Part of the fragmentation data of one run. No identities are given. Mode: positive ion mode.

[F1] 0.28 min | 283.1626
peak_mz  abundance %
140.0682  55
166.0839  100
283.1626  14

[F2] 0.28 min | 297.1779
peak_mz  abundance %
80.9480  36
82.9451  11
120.9871  5
140.0682  44
150.0139  8
162.9979  4
166.0839  19
169.9860  20
180.0995  100
181.0084  6
181.1033  5
297.1779  13

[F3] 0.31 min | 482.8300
peak_mz  abundance %
80.9480  37
82.9449  11
126.0549  27
132.9873  7
133.0608  23
135.0028  29
191.0404  100
191.0765  30
194.0217  23
204.0867  9
234.9811  13
248.9978  6

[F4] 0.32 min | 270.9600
peak_mz  abundance %
80.9481  100
212.9749  6
212.9995  15
214.0062  8
234.9816  22

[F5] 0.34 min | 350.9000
peak_mz  abundance %
58.8937  4
80.9480  98
84.0448  7
87.9607  5
135.0028  10
146.0596  9
148.0516  5
169.9858  7
176.0664  10
205.0686  6
219.0188  6
226.0453  100
231.0311  6
234.9819  48
248.0794  7
251.0430  11
287.1174  21
305.1274  65
334.1542  28

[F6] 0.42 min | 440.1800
peak_mz  abundance %
127.0863  4
212.0641  58
284.0853  4
311.1316  28
323.0962  15
324.0804  11
341.1069  76
342.1112  3
422.1624  4
440.1751  100

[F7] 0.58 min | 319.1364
peak_mz  abundance %
86.0965  34
115.0365  6
183.1124  6
201.1232  8
205.0824  5
227.0891  100
228.0928  5
229.1183  7
319.1361  65

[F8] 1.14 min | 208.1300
peak_mz  abundance %
84.9598  100
102.9704  9
125.9862  27
143.9968  24
149.0601  5
167.0129  8
184.9693  12
208.1331  11

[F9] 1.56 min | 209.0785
peak_mz  abundance %
84.9598  100
102.9703  12
125.9861  28
143.9969  21
149.0594  13
162.0554  15
167.0123  5
178.0854  9
186.9196  12
186.9642  7
209.0788  19

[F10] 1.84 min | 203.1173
peak_mz  abundance %
62.0605  19
67.9279  3
77.0195  3
84.9600  6
121.9586  3
139.9820  36
179.9551  5
179.9906  4
185.0485  3
188.0932  4
203.1179  100

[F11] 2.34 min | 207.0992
peak_mz  abundance %
84.9598  100
102.9702  9
125.9863  27
143.9968  23
167.0127  8
184.9694  5
207.0994  10

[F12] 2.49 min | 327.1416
peak_mz  abundance %
89.0597  12
117.0546  15
133.0859  5
224.2355  2
327.1414  100

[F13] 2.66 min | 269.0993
peak_mz  abundance %
68.0169  6
68.0891  6
72.9375  6
84.9599  11
86.0967  8
95.0855  9
189.1139  7
250.1430  11
269.0989  100

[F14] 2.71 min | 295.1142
peak_mz  abundance %
195.0325  6
213.0432  45
231.0540  100
249.0644  33
254.0700  23
295.1145  30

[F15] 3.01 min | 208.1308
peak_mz  abundance %
84.9598  100
102.9702  12
125.9862  29
143.9968  24
167.0126  8
208.1310  6

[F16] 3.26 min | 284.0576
peak_mz  abundance %
187.0052  9
225.0211  7
243.0313  13
261.0418  100
275.0577  7
284.0576  30

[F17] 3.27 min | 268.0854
peak_mz  abundance %
171.0325  7
209.0487  9
227.0591  54
245.0474  9
245.0695  100
250.0747  11
263.0805  27
268.0855  27

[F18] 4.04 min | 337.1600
peak_mz  abundance %
163.0889  4
227.0228  6
232.9287  6
255.0174  19
273.0280  46
296.0432  16
304.1898  8
320.2220  7
337.1620  100

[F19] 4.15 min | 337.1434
peak_mz  abundance %
225.0795  5
232.9292  4
237.0796  5
255.0907  38
273.0731  5
273.1009  100
274.1046  5
291.1113  64
296.1160  24
314.1268  12

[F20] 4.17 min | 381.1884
peak_mz  abundance %
70.0371  2
209.8853  2
339.1527  3
343.9230  2
362.2324  20
363.2355  10
381.1878  100

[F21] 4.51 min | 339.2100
peak_mz  abundance %
59.0496  5
81.0702  6
84.9599  4
95.0857  3
136.9017  3
224.1305  3
339.2140  100

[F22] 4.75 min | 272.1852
peak_mz  abundance %
57.0704  9
58.8960  5
67.0546  30
76.0395  93
81.0702  88
83.0857  8
84.9596  11
95.0856  100
107.0857  8
109.1012  11
119.0853  8
137.1326  75
143.0855  8
155.1432  71
161.1332  11
171.0801  12
179.1424  8
196.1732  6
254.1755  10
272.1874  52

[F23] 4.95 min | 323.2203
peak_mz  abundance %
72.0592  6
74.9312  13
81.0702  7
86.8650  5
119.1145  6
133.9676  7
182.1346  6
235.1313  23
236.8269  10
244.2486  6
277.8497  8
323.2192  100

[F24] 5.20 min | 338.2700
peak_mz  abundance %
58.0087  8
67.0546  9
84.9599  16
93.0699  11
95.0853  14
107.0850  10
195.0621  10
232.9276  11
287.2875  10
295.9710  11
320.2218  10
338.2721  100

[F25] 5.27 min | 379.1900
peak_mz  abundance %
82.0651  6
93.0699  4
262.2528  62
263.2570  25
267.1266  5
279.1266  5
297.1367  41
315.1470  100
316.1505  13
320.1563  5
329.1632  4
333.1582  94
334.1628  4
338.1639  28
339.1684  4
356.1729  21

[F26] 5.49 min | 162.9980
peak_mz  abundance %
80.9315  19
80.9452  5
82.0140  15
100.0243  61
107.0857  5
116.9664  7
118.0348  17
121.9578  100
123.0404  20
139.9685  13
139.9821  26
140.0298  9
140.9724  5
141.0507  6

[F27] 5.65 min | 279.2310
peak_mz  abundance %
55.0547  12
57.0703  15
67.0546  69
69.0450  11
69.0702  23
71.0858  17
79.0545  14
81.0700  100
83.0493  8
83.0857  17
85.1011  10
91.0543  9
93.0699  32
95.0855  86
97.0647  14
99.0803  13
105.0696  9
107.0856  22
109.1012  52
113.0960  8
119.0854  10
121.1013  27
123.1168  23
131.0851  9
133.1011  14
135.1167  22
137.1320  16
145.1011  8
147.1166  17
149.0961  9
149.1327  14
161.1326  11
173.1325  8
243.2106  15
260.2373  15
261.2193  20

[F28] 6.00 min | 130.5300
peak_mz  abundance %
77.9990  27
87.0042  100
88.0043  10
94.0119  8
96.0093  5
99.0137  5
110.0200  22
113.9637  35

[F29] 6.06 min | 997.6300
peak_mz  abundance %
70.9137  5
104.1070  100
128.0574  7
184.0735  65
194.2379  7
196.0847  7
266.9533  7
467.9466  7
520.3387  34
623.6758  8
895.5801  8

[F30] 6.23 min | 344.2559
peak_mz  abundance %
57.0705  5
69.0703  6
75.0921  4
81.0701  9
83.0858  11
89.0594  4
95.0857  8
97.1011  6
104.1072  5
186.2201  5
231.9349  5
344.2579  100

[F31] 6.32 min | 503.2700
peak_mz  abundance %
86.0966  5
467.2982  100
468.3029  11
503.2740  12

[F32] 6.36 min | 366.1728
peak_mz  abundance %
57.0704  5
81.0699  6
109.1014  5
323.1300  22
325.1450  85
341.1406  5
343.1569  100
344.1593  6
366.1726  62

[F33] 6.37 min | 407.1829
peak_mz  abundance %
67.0546  2
145.9960  1
162.1619  1
323.1312  2
325.1450  33
325.1755  2
325.2062  1
337.1077  2
343.1568  31
366.1736  18
367.1766  2
384.1601  8
407.1833  100

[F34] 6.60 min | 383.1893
peak_mz  abundance %
56.9652  15
336.8951  11
341.1787  100
342.1826  38
359.1892  31
360.1913  10
365.1777  10

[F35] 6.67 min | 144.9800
peak_mz  abundance %
62.9295  22
103.9556  16
121.9662  100
144.9822  19

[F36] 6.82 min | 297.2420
peak_mz  abundance %
55.0548  17
57.0704  65
67.0546  45
69.0703  28
71.0495  11
71.0859  52
79.0544  13
81.0701  100
83.0858  24
85.0650  11
85.1013  31
93.0700  19
95.0856  89
97.0649  12
97.1012  29
107.0855  20
109.0649  53
109.1013  64
111.0440  16
111.1168  12
121.1013  29
123.1168  31
125.0962  11
133.1013  16
135.1168  20
137.1324  15
147.1169  12
155.1434  15
197.1902  17
203.1797  14
221.1904  27
232.9279  17
237.2216  34
279.2322  50
283.0302  13
297.2444  63

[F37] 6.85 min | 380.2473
peak_mz  abundance %
264.2686  9
321.2095  57
339.1855  6
339.2211  100
340.2261  8
357.2310  58
362.2369  22
380.2473  34

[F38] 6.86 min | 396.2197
peak_mz  abundance %
333.1512  5
335.1652  34
337.1824  100
338.1858  16
355.1935  49
356.1985  4
369.2088  4
376.1940  8
378.2082  44

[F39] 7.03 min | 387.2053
peak_mz  abundance %
69.0702  4
131.0014  6
267.1622  14
270.2789  6
285.1735  100
286.1773  7
303.1837  45
304.1887  4
308.1895  24
326.2026  10
341.2004  11
345.1483  5
346.1412  23
348.2856  4
365.2286  5
387.2091  13

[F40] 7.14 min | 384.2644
peak_mz  abundance %
69.0338  5
69.0703  5
81.0338  4
84.9598  13
92.0526  4
143.0309  5
343.2205  28
348.2877  100
361.2319  16

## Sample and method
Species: Mus musculus
Acquired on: Q Exactive
Study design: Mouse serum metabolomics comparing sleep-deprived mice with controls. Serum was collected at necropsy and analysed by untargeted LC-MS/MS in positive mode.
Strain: C57BL/6N
Extract: methanol-water (4:1)
Health: healthy
Material: serum
Treatment: control (no sleep deprivation)
Method: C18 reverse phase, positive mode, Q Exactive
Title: ONR Primary - plasma
Keywords: sleep, GNPS, plasma, metabolomics
